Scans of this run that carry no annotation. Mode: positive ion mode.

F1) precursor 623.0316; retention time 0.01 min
623.0300: 100
540.0067: 95
477.9875: 37
558.0161: 33
393.9696: 23
475.9892: 23
413.9755: 18
455.9893: 11
541.0085: 9
457.9811: 9
331.9568: 9
351.9633: 8
395.9678: 7
415.9729: 7
411.9771: 7
478.9911: 7
247.9363: 6
290.9357: 6
329.9567: 6
309.9445: 6
496.0064: 6
373.9616: 6
266.9291: 5
204.9727: 5
558.0892: 5
401.0806: 5
269.9366: 5
404.0680: 5

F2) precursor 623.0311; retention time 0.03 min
623.0323: 100
540.0065: 89
558.0172: 34
477.9892: 31
413.9769: 20
475.9916: 19
415.9684: 16
289.9443: 10
541.0118: 9
393.9726: 9
559.0161: 8
455.9910: 8
373.9610: 7
602.0274: 7
353.9534: 7
478.9947: 7
351.9581: 7
332.9366: 6
269.9328: 6
246.9272: 6
309.9520: 6
204.9780: 5
269.9994: 5
354.9557: 5
123.9970: 4
331.9529: 4
494.0101: 4
308.0182: 4

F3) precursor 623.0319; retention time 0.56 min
540.0076: 100
623.0332: 100
477.9903: 39
558.0172: 36
413.9744: 20
415.9731: 18
475.9936: 17
393.9716: 14
204.9734: 14
331.9500: 14
541.0124: 13
455.9905: 13
351.9563: 13
353.9564: 10
289.9404: 9
269.9376: 9
203.9654: 8
291.9390: 8
125.9933: 8
372.9407: 7
457.9828: 7
540.0930: 7
287.9434: 6
250.9091: 6
290.0084: 6
395.9676: 6
476.9934: 6
352.9470: 6

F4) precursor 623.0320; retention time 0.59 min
623.0296: 100
540.0059: 95
477.9885: 35
558.0145: 33
415.9744: 19
475.9919: 19
393.9692: 18
455.9875: 18
413.9755: 17
541.0072: 15
351.9595: 13
352.9459: 13
331.9505: 11
287.9453: 10
353.9553: 10
457.9886: 10
248.9806: 9
559.0226: 8
456.9843: 7
520.0001: 7
290.9351: 6
206.9715: 6
208.9724: 6
416.9548: 5
395.9657: 5
618.6620: 5
245.9400: 5
63.9059: 5

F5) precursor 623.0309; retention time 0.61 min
623.0306: 100
540.0055: 99
558.0150: 50
477.9907: 39
475.9926: 34
393.9745: 26
413.9767: 23
415.9796: 15
455.9863: 14
541.0101: 14
559.0130: 11
331.9508: 11
123.9958: 9
494.0046: 9
290.9227: 9
289.9475: 9
457.9800: 8
349.9577: 7
478.9737: 7
520.0067: 7
292.9188: 7
311.9511: 7
309.9553: 7
500.4911: 6
204.9728: 6
373.9635: 6
106.0287: 6
336.9521: 6

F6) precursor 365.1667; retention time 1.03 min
194.0787: 100
195.0818: 13
131.0039: 12
183.0298: 10
152.0408: 8
111.9741: 8
139.0062: 8
246.0772: 7
263.0879: 7
242.1019: 7
243.8713: 7
196.0826: 7
232.9968: 6
277.9629: 6
209.0644: 5
197.0831: 4

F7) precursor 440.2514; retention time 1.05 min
244.1273: 100
147.0786: 22
169.1367: 14
151.1108: 11
197.1307: 10
116.0728: 10
260.9804: 10
130.0478: 9
127.0168: 9
149.0167: 9
141.9584: 9
215.9991: 9
273.0599: 9
148.0781: 9
266.0011: 9
227.1010: 9
84.0802: 8
98.0603: 8
136.0612: 8
159.0345: 8
126.9272: 8
165.8361: 8
205.1595: 8
346.1363: 8
210.0457: 8
224.9568: 8
269.0900: 8
131.0563: 8

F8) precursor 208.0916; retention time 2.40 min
168.0677: 100
196.0626: 32
140.0488: 15
192.0700: 14
141.0551: 13
142.0484: 13
105.0302: 12
168.0964: 11
118.0256: 11
111.9110: 10
129.0749: 9
143.9644: 9
183.0863: 9
200.0552: 8
159.1318: 5

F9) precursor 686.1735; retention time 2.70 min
476.0929: 100
477.0857: 18
164.9259: 17
622.0254: 17
517.2476: 16
463.0787: 16
103.0552: 14
477.7588: 13
329.1114: 12
479.9294: 12
451.4320: 11
577.8998: 11
580.3348: 11
459.0792: 11
594.0580: 11
410.0274: 11
461.0789: 11
477.1390: 10
185.0847: 10
263.0814: 10
622.3179: 10
468.2434: 10
476.2046: 10
535.9588: 10
256.1154: 9
478.1062: 9
592.1700: 9
655.2787: 9

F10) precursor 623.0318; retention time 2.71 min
540.0060: 100
623.0330: 70
477.9890: 37
558.0178: 27
475.9915: 24
393.9643: 20
331.9542: 18
415.9730: 18
455.9844: 17
351.9561: 14
413.9749: 14
541.0077: 14
391.9691: 12
395.9651: 11
136.0605: 10
168.0063: 9
307.0527: 8
457.9791: 8
272.9319: 8
291.9336: 8
425.0276: 7
555.1387: 7
353.9513: 7
167.0209: 7
320.2930: 7
122.9986: 7
287.9417: 7
542.0040: 7

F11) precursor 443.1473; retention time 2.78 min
233.0691: 100
169.1306: 20
197.1277: 15
227.1043: 14
326.1684: 11
98.0622: 11
412.2564: 10
111.0735: 10
155.0798: 10
166.0357: 10
325.1422: 10
84.0838: 10
235.0686: 10
298.1726: 9
213.1540: 9
274.8925: 9
130.0841: 9
172.1044: 9
183.0701: 9
234.0713: 9
116.0699: 8
155.0978: 8
247.1135: 8
222.0888: 8
339.1289: 8
275.1068: 8
333.1773: 8
157.9928: 8

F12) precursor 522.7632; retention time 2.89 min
314.1682: 100
211.1440: 21
217.1167: 20
315.1715: 15
272.1618: 13
332.1422: 13
263.1006: 12
446.1805: 12
245.1144: 11
485.3531: 10
307.6657: 9
308.1988: 9
202.0647: 9
120.0816: 9
477.1418: 9
183.1497: 8
336.3560: 8
372.0925: 8
189.0859: 8
377.7235: 8
262.1053: 8
219.0067: 8
468.7165: 8
157.0995: 8
99.0548: 7
519.9500: 7
158.0802: 7
220.0906: 7

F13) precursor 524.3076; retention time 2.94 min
314.1684: 100
217.1156: 47
183.1464: 29
365.1961: 17
195.1124: 17
229.1441: 17
137.0561: 17
218.1209: 16
187.0669: 15
156.0847: 15
211.1444: 15
156.1120: 15
254.1818: 15
207.1145: 14
99.0905: 14
428.9419: 14
466.2026: 14
147.0799: 14
169.1133: 14
342.1484: 14
438.6922: 14
153.0351: 13
167.8877: 13
195.9879: 13
219.0939: 13
276.1629: 13
110.0721: 13
293.1039: 13

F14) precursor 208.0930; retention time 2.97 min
168.0721: 100
139.0648: 17
147.0575: 14
181.0745: 14
105.0342: 14
95.0503: 13
137.0258: 13
159.0515: 13
156.9800: 12
116.9933: 12
196.0654: 12
167.0593: 11
91.0525: 11
183.0935: 11
129.0455: 10
155.0557: 10
134.0612: 9
106.0266: 7
168.9919: 7
140.0464: 5

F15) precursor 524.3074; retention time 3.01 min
314.1692: 100
217.1180: 81
183.1485: 34
315.1749: 23
195.1144: 18
126.0575: 17
218.1208: 17
316.1700: 15
211.1435: 15
342.1263: 13
398.9773: 12
142.9520: 11
242.0864: 11
326.1585: 11
156.0846: 10
158.0952: 10
114.0556: 10
341.0388: 10
86.0676: 10
382.1835: 10
376.9553: 10
183.0432: 9
76.9838: 9
156.1070: 9
268.0539: 9
278.9579: 9
255.1239: 9
359.1094: 9

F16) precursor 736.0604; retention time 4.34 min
644.0102: 100
336.4074: 14
497.2767: 13
644.1223: 12
418.1015: 11
183.1187: 11
628.9015: 10
389.0894: 10
586.9289: 10
120.0709: 10
515.9243: 9
628.8616: 9
716.0029: 9
223.8878: 9
358.0779: 9
449.2347: 9
643.0027: 9
645.0143: 9
624.0355: 9
336.1231: 9
512.7820: 9
563.5070: 9
608.8199: 9
314.9542: 9
641.8187: 9
728.3589: 9
417.1022: 8
529.8424: 8

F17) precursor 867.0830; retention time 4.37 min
246.0600: 100
644.0055: 50
213.1572: 23
247.0637: 21
313.1295: 18
181.0613: 15
187.1460: 14
186.0788: 12
84.0802: 12
480.2044: 12
528.2468: 12
246.1148: 11
258.1398: 11
426.0816: 11
460.0898: 11
602.2312: 11
244.0852: 11
325.1752: 11
645.0120: 11
140.0653: 11
292.1147: 10
556.2355: 10
755.1406: 10
298.1077: 10
223.1479: 10
401.1725: 10
356.1963: 10
371.2232: 10

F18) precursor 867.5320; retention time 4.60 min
473.2767: 100
867.5366: 56
474.2782: 38
296.1971: 32
197.1270: 25
169.1341: 23
572.3554: 23
395.2549: 18
246.1271: 18
473.0002: 16
445.1192: 16
195.1131: 16
640.4846: 16
307.1292: 15
376.2225: 15
585.9418: 15
297.1944: 15
396.2699: 15
156.1741: 14
171.1487: 14
243.2943: 14
527.0045: 14
284.2050: 14
836.8381: 14
414.1639: 13
448.2660: 13
473.8805: 13
598.9133: 13

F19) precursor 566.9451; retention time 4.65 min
293.9686: 100
295.9665: 83
294.9697: 31
273.9865: 26
137.0231: 25
86.0954: 11
271.9858: 11
296.9816: 11
365.9743: 11
297.9708: 10
311.9720: 10
533.9522: 10
291.0963: 10
213.1078: 10
161.9553: 9
327.9456: 9
368.9706: 9
552.9911: 9
210.9889: 8
455.1060: 8
121.0662: 8
313.9807: 8
292.2947: 8
334.9907: 8
272.9845: 8
530.1033: 8
313.0169: 7
323.0311: 7

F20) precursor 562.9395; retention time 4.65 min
293.9699: 100
271.9854: 35
137.0249: 29
273.9843: 23
508.8977: 17
295.9668: 16
345.9588: 12
481.9686: 11
463.9678: 11
272.9901: 10
474.0948: 9
486.9667: 9
365.9694: 9
327.9466: 8
335.0962: 8
274.9912: 8
309.9398: 8
545.1519: 8
291.0411: 7
285.1174: 7
506.7813: 7
517.0447: 7
430.2400: 7
325.1497: 7
453.9448: 7
488.0157: 7
294.9769: 7
349.9547: 7

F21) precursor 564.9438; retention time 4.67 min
293.9682: 100
295.9665: 39
271.9875: 24
294.9707: 14
273.9844: 12
137.0237: 9
311.9776: 5
481.9690: 5
463.9685: 5
363.9612: 5
327.9386: 4
311.9315: 4

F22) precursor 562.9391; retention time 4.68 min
293.9690: 100
271.9861: 24
294.9728: 20
273.9841: 16
295.9684: 14
137.0228: 13
363.9588: 6
311.9749: 5
345.9538: 5
327.9407: 4
138.0268: 4
463.9610: 4

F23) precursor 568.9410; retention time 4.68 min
293.9713: 100
295.9678: 98
296.9694: 33
297.9641: 28
566.9278: 21
273.9836: 17
294.9743: 13
298.1451: 12
203.0947: 10
370.9624: 10
349.9470: 10
267.1629: 10
494.9810: 9
271.9835: 8
311.9779: 8
492.8798: 8
348.9548: 8
236.9978: 8
137.0197: 7
294.0916: 7
298.9720: 7
365.9638: 7
466.9582: 7
531.9489: 7
140.0652: 7
285.1138: 7
137.0444: 7
179.0898: 7

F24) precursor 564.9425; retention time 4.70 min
293.9680: 100
295.9656: 63
271.9883: 40
273.9847: 29
137.0218: 25
294.9742: 14
275.9789: 14
296.9750: 10
274.9911: 10
309.9343: 10
363.9632: 10
345.9594: 10
483.9688: 10
313.9780: 9
336.9908: 9
347.9507: 8
147.0045: 8
185.0740: 8
465.9580: 8
272.9907: 8
133.0826: 7
292.0567: 7
322.2383: 7
80.0610: 7
309.9785: 7
281.0403: 7
232.1328: 7
311.9740: 7

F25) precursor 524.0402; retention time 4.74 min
389.0764: 100
361.0767: 66
233.0731: 27
301.0604: 26
390.0792: 26
293.0840: 20
329.0580: 20
294.0984: 16
362.0892: 16
330.0627: 14
107.0011: 13
391.0818: 13
149.0207: 12
246.0740: 12
298.9832: 12
144.0811: 11
248.0580: 11
274.9386: 11
224.0869: 11
402.2916: 11
241.0452: 10
271.9080: 10
336.9323: 10
202.1028: 10
214.9805: 10
328.0664: 10
414.2890: 10
242.1585: 10

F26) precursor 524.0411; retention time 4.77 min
389.0749: 100
361.0803: 36
390.0770: 27
273.0679: 17
233.0729: 17
293.0900: 17
407.0892: 15
234.0734: 15
362.0875: 13
301.0581: 13
524.0436: 12
294.0952: 11
329.0549: 10
302.0714: 9
274.0683: 9
265.0909: 9
333.0708: 8
261.0672: 8
320.0735: 8
223.8045: 7
408.0819: 6
128.0697: 6
298.1350: 6
245.0710: 6
255.0383: 5
205.0758: 5
266.0530: 5
168.9687: 5

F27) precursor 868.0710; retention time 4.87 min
247.0465: 100
644.0134: 72
248.0466: 38
325.0853: 17
645.0201: 17
438.2016: 16
592.8338: 15
447.1476: 15
265.0555: 14
603.1049: 14
269.0250: 14
636.1310: 14
474.0648: 13
186.8198: 12
435.9948: 12
619.5945: 12
644.1125: 12
550.7919: 12
551.3659: 12
605.0103: 12
765.0000: 12
817.8904: 12
233.1124: 12
582.9245: 12
595.2854: 12
646.0210: 12
742.5372: 12
380.9609: 12

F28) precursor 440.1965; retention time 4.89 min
211.0848: 100
279.1480: 45
223.0843: 30
438.3194: 23
338.2302: 20
236.0948: 20
312.9383: 20
212.0923: 17
130.8630: 16
120.0447: 16
103.0452: 16
174.0522: 15
133.0964: 15
85.8760: 15
198.0752: 15
219.0275: 14
225.0654: 14
250.1038: 14
310.9243: 14
213.1116: 14
276.8671: 14
104.1053: 14
103.9309: 13
298.1965: 13
328.9638: 13
178.0990: 13
212.1483: 13
280.1563: 13

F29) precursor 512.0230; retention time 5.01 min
241.0424: 100
211.0862: 39
197.0698: 30
242.0477: 12
213.0497: 10
243.0516: 10
210.0776: 9
161.0763: 8
377.0594: 7
187.1216: 7
82.9486: 7
241.0894: 7
203.0299: 6
91.9406: 6
212.0951: 6
238.0644: 6
390.9741: 6
424.8481: 6
124.1212: 6
240.8389: 6
238.1073: 5
241.0025: 5
244.0455: 5
284.8861: 5
285.9742: 5
166.1590: 5
275.1139: 5
286.1785: 5

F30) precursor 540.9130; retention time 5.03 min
379.0311: 100
352.9457: 88
381.0307: 73
354.9454: 66
210.0692: 37
380.0324: 36
153.0010: 35
540.9124: 31
202.9537: 28
538.9111: 21
355.9458: 19
353.9501: 18
444.9231: 16
200.9558: 15
382.0352: 15
299.9434: 15
381.0825: 15
253.0583: 14
227.1447: 14
154.0001: 14
135.0506: 13
255.0702: 13
377.0175: 13
317.0537: 13
259.0285: 12
182.0738: 12
121.0356: 12
280.1282: 12

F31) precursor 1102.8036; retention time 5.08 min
562.8935: 100
560.8976: 45
563.8933: 45
564.8942: 35
565.8985: 31
542.9030: 25
561.8981: 17
540.9110: 16
543.9131: 15
385.0730: 11
369.2382: 10
722.3257: 10
487.1293: 10
392.2406: 10
541.9641: 10
561.8428: 10
580.9178: 10
379.2440: 9
543.9279: 9
562.9883: 9
541.9142: 9
461.4468: 8
564.9616: 8
301.1012: 8
485.9454: 8
544.9061: 8
886.8045: 8
428.7242: 8

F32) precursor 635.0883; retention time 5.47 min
383.0666: 100
384.0687: 36
472.1238: 28
520.0305: 17
135.0275: 12
518.0297: 12
355.0710: 12
434.7918: 12
258.0472: 11
336.9620: 11
519.0380: 11
589.0805: 10
383.1213: 10
202.1103: 9
260.1527: 9
428.1382: 9
522.0298: 9
518.0850: 9
135.9994: 8
385.1549: 8
398.0056: 8
492.9245: 8
437.0870: 8
484.2510: 8
313.0944: 8
385.0730: 8
416.1894: 8
421.9103: 8

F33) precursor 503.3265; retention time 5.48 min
244.1697: 100
260.1635: 71
261.1680: 17
245.1710: 15
159.0646: 5

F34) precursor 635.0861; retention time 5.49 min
383.0653: 100
384.0695: 23
287.0834: 17
589.0755: 12
520.0178: 11
521.0383: 10
518.0275: 10
143.0903: 9
102.0950: 9
591.2032: 9
312.1522: 9
419.1059: 9
523.1146: 9
383.1194: 8
260.1637: 8
403.1455: 8
355.0675: 8
224.1049: 8
592.0687: 8
382.7707: 8
607.1169: 7
404.1359: 7
541.8288: 7
211.9514: 7
317.0074: 7
382.8874: 7
468.9709: 7
522.9781: 7

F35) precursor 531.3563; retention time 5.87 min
274.1797: 100
258.1856: 94
259.1880: 32
275.1816: 21
257.1754: 12
260.1642: 7
211.0854: 7
162.0552: 6
270.1847: 6
81.9629: 5
261.1672: 5
209.0587: 5
256.1737: 5
280.1579: 5
183.0944: 5
268.0573: 4
65.8819: 4
259.2331: 4
459.1221: 4
260.1869: 4

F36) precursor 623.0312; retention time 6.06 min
623.0328: 100
540.0032: 82
477.9914: 30
475.9905: 25
455.9868: 18
393.9696: 15
456.9846: 14
558.0219: 14
415.9780: 13
331.9558: 12
373.9589: 11
269.9344: 9
287.9520: 8
185.9473: 8
541.0117: 7
207.9877: 7
269.9937: 7
333.0068: 7
540.3023: 7
291.9387: 7
374.0313: 7
476.9854: 7
174.9664: 6
309.9957: 6
378.7054: 6
147.0068: 6
332.9812: 6
540.0713: 6

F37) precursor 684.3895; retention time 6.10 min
270.1846: 100
272.1992: 30
271.1888: 17
268.1683: 14
273.2024: 8

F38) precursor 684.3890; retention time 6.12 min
272.2008: 100
270.1856: 71
273.2038: 19
271.1877: 14
268.1677: 11
437.1937: 8

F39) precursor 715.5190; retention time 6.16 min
299.3058: 100
117.0910: 33
438.1875: 30
115.0726: 26
282.2787: 26
300.3019: 25
175.1337: 25
176.1359: 17
301.2042: 15
577.5250: 15
126.0529: 14
172.0678: 14
280.2657: 14
265.2849: 13
271.1447: 13
510.2772: 13
511.1352: 13
580.0713: 13
299.3647: 12
540.2009: 12
239.2376: 12
233.1757: 12
88.0244: 12
284.2852: 11
297.1779: 11
115.9571: 11
189.9873: 11
184.0692: 11

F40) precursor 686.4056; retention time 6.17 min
270.1830: 100
272.2024: 59
437.1933: 29
271.1867: 28
227.0994: 11
182.1647: 11
270.2351: 10
438.1977: 10
273.1975: 10
277.0058: 10
337.2279: 10
439.1908: 10
274.1818: 8
140.0698: 8
149.0141: 8
270.0918: 8
157.8279: 8
276.1594: 8
415.2525: 8
684.3547: 8
354.0530: 7
564.2474: 7
111.0796: 7
243.7935: 7
395.9612: 7
428.0652: 7
276.8800: 7
641.8179: 7

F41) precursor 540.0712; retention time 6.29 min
272.2006: 100
270.1853: 50
273.2027: 13
271.1910: 7
348.0718: 4
345.0795: 4
390.0886: 4

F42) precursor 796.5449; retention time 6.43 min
796.5485: 100
178.0487: 19
313.3160: 19
666.9481: 19
175.1561: 18
643.2700: 18
342.3399: 17
590.2856: 17
385.2640: 17
525.9694: 17
115.0365: 16
793.6497: 16
288.1126: 15
414.1682: 15
464.9805: 15
542.3429: 15
437.1991: 15
472.8059: 15
483.2453: 15
701.2765: 15
572.9890: 14
591.2230: 14
713.4097: 14
451.1623: 14
792.6252: 14
449.2643: 13
294.2112: 13
616.9949: 13

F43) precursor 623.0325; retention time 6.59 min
540.0063: 100
623.0298: 64
558.0193: 39
455.9838: 23
477.9925: 21
541.0122: 18
125.9924: 17
475.9929: 12
269.9375: 11
322.2719: 10
371.9687: 10
413.9805: 9
393.9720: 9
146.9226: 8
289.9480: 8
331.9558: 8
332.9380: 8
541.0795: 8
283.0233: 8
449.2079: 8
394.0415: 7
333.2068: 7
591.2371: 7
228.9126: 7
206.9744: 7
329.1476: 7
339.3084: 7
349.9820: 7

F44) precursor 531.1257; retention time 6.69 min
244.1701: 100
394.1655: 58
230.1508: 24
395.1693: 18
245.1733: 17
146.0588: 15
188.0697: 15
175.0645: 14
123.0067: 13
210.0833: 11
172.0746: 11
223.0588: 11
137.0222: 10
189.0758: 10
202.0933: 10
149.0896: 9
303.2055: 9
449.1927: 9
258.1456: 9
366.1963: 9
246.1745: 9
252.0315: 9
199.1342: 8
367.3688: 8
160.1642: 8
173.0761: 8
231.1589: 8
286.2162: 8

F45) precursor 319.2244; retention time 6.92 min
317.2313: 100
172.0756: 69
159.0662: 49
173.0802: 43
160.0711: 39
201.1114: 25
210.0919: 25
174.0896: 25
200.1087: 24
298.2141: 24
319.2196: 23
131.0655: 17
316.2277: 16
211.0958: 16
188.0662: 15
144.0530: 15
161.0711: 15
136.9375: 15
196.0688: 14
147.0745: 13
216.1014: 13
98.9857: 13
158.0638: 13
175.0614: 13
212.1078: 12
228.9819: 12
173.1100: 12
183.0703: 12

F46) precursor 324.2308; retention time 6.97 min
159.0674: 100
324.2280: 69
172.0762: 54
173.0818: 50
198.0889: 30
199.0968: 21
212.1065: 18
172.1081: 15
46.9800: 14
210.0912: 13
103.1380: 13
197.1153: 13
160.0446: 12
160.0708: 12
184.0746: 12
213.1164: 12
215.0972: 12
224.0652: 12
224.1048: 12
140.9228: 11
236.1112: 11
310.3105: 11
141.0149: 10
149.0579: 10
158.0590: 10
190.0269: 10
130.0637: 10
174.0580: 10

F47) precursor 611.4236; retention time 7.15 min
317.2069: 100
316.2253: 38
319.2209: 23
318.2143: 21
315.1638: 18
184.0776: 17
79.0522: 17
183.8268: 16
333.3228: 14
335.1545: 13
425.4048: 13
426.3894: 13
311.7136: 12
146.1238: 12
283.0235: 12
478.8593: 12
557.9996: 12
325.3182: 12
165.2019: 11
219.1335: 11
469.0874: 11
221.0800: 11
351.2538: 11
420.1608: 11
259.1053: 10
277.8538: 10
316.8020: 10
333.2502: 10

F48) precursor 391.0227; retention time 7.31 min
256.0612: 100
149.0250: 32
165.0179: 22
257.0611: 18
184.0774: 15
186.0579: 15
123.0801: 14
147.0057: 13
278.1783: 12
207.0344: 12
149.1428: 12
223.0623: 12
261.1023: 11
389.2399: 11
225.0388: 11
281.0503: 11
355.0564: 11
188.0688: 11
282.0576: 11
364.2394: 11
264.2727: 11
158.0551: 11
120.0468: 10
170.0660: 10
315.0387: 10
225.0671: 10
227.1595: 10
286.1890: 10

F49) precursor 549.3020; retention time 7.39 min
379.1682: 100
380.1789: 19
184.0721: 14
319.2218: 11
133.0644: 10
163.1135: 8
133.1033: 8
89.0624: 8
379.2138: 7
277.1319: 7
466.3533: 7
489.2946: 7
233.0911: 7
149.0206: 7
287.1418: 7
300.7977: 7
377.2762: 7
191.1126: 7
227.1327: 7
347.1825: 7
163.0074: 6
275.1895: 6
271.0437: 6
379.2595: 6
487.0941: 6
247.2013: 6
305.1296: 6
380.3752: 6

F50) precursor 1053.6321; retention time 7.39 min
549.3011: 100
546.3528: 33
550.3029: 29
545.3000: 18
379.1678: 12
547.3557: 12
527.3177: 11
545.3545: 8
546.7080: 8
547.5356: 8
544.3401: 7
381.3179: 6
543.2802: 6
334.6598: 6
544.2905: 6
505.3237: 6
380.1764: 6
546.2946: 6
547.3019: 6
553.3233: 5
711.6111: 5
487.2805: 5
531.4683: 5
548.6432: 5
490.7203: 5
562.2857: 5
277.1385: 5
339.2941: 5

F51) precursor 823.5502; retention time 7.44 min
527.3178: 100
528.3209: 40
184.0687: 12
264.2748: 10
476.5736: 8
527.2099: 7
243.2819: 7
529.9795: 7
527.4085: 7
813.3649: 7
550.1524: 6
360.2820: 6
617.6064: 6
314.2419: 6
255.1526: 6
390.2860: 6
765.9507: 6
185.0769: 6
341.3180: 6
381.2647: 6
549.3071: 6
127.1131: 6
543.2967: 5
634.6021: 5
312.2541: 5
209.1305: 5
513.0204: 5
204.0903: 5

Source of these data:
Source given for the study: Homo sapiens
Mass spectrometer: maXis
Study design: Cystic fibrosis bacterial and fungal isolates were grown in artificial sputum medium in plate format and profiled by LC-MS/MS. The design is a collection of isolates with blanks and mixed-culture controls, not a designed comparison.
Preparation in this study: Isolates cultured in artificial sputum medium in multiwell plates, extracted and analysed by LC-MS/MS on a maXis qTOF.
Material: culture
Medium: artificial sputum medium
Study: CF Strains ASM Media
